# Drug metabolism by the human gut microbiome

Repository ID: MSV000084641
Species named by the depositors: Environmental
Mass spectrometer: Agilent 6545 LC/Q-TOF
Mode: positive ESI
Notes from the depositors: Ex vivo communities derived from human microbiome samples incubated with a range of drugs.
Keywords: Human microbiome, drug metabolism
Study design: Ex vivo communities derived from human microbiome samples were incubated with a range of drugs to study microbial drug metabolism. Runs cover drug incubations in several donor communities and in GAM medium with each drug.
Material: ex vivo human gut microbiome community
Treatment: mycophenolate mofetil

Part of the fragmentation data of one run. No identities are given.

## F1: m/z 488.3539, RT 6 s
abundant [over 40%]: 233.1933, 277.2039
less abundant [10 to 40%]: 163.9471, 204.1285, 286.2330, 436.4571
low abundance [up to 10%]: 151.1915, 220.9682, 469.5041, 472.6953

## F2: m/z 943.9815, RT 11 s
abundant [over 40%]: 142.9564, 205.1416, 332.4034, 390.4297, 465.3448, 466.3847, 720.7849, 776.2004, 782.9800, 829.8760, 841.6794, 864.4193
less abundant [10 to 40%]: 114.0118, 165.0823, 215.9539, 245.2630, 282.8424, 292.1382, 330.0777, 346.0568, 354.9416, 387.7201, 489.8165, 641.9441, 707.4259, 758.4431, 851.4058, 901.7690

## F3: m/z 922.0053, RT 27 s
abundant [over 40%]: 922.0063
low abundance [up to 10%]: 155.9821, 229.9241, 677.9844, 758.2931, 789.9683

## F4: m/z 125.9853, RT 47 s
abundant [over 40%]: 123.9039
less abundant [10 to 40%]: 114.0136, 123.9159
low abundance [up to 10%]: 115.8367

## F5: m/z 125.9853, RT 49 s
abundant [over 40%]: 100.0737, 110.0608
less abundant [10 to 40%]: 100.0842, 110.0681, 110.0772
low abundance [up to 10%]: 101.9472

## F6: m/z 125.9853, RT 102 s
abundant [over 40%]: 100.0771, 100.9565, 109.0364
less abundant [10 to 40%]: 100.9682, 109.0457, 112.0754, 112.0896
low abundance [up to 10%]: 100.1088, 100.9797, 101.0002, 103.0195, 110.9096

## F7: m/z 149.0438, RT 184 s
abundant [over 40%]: 133.0128
less abundant [10 to 40%]: 115.0026, 134.0147, 135.0107
low abundance [up to 10%]: 116.0027, 133.9962, 134.0258, 149.0441

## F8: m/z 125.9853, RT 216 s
abundant [over 40%]: 109.0653, 109.0750
less abundant [10 to 40%]: 109.0872

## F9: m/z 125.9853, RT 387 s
abundant [over 40%]: 100.9577, 112.1013, 124.0406
less abundant [10 to 40%]: 124.0487
low abundance [up to 10%]: 100.9702, 112.1140, 112.1234, 113.0308, 119.9567

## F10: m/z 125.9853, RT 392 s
abundant [over 40%]: 109.0404
less abundant [10 to 40%]: 108.0385, 108.0455
low abundance [up to 10%]: 108.0523

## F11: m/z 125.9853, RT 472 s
abundant [over 40%]: 101.9634, 110.9987
less abundant [10 to 40%]: 101.9106, 101.9703

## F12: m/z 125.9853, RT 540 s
abundant [over 40%]: 100.0682, 100.9561, 112.0536
low abundance [up to 10%]: 100.0042, 108.8941, 112.0832

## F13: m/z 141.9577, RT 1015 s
abundant [over 40%]: 100.9307, 104.0081
less abundant [10 to 40%]: 102.0135
low abundance [up to 10%]: 100.9417, 100.9553, 101.9494, 103.0182, 103.9534, 104.0288, 105.0123
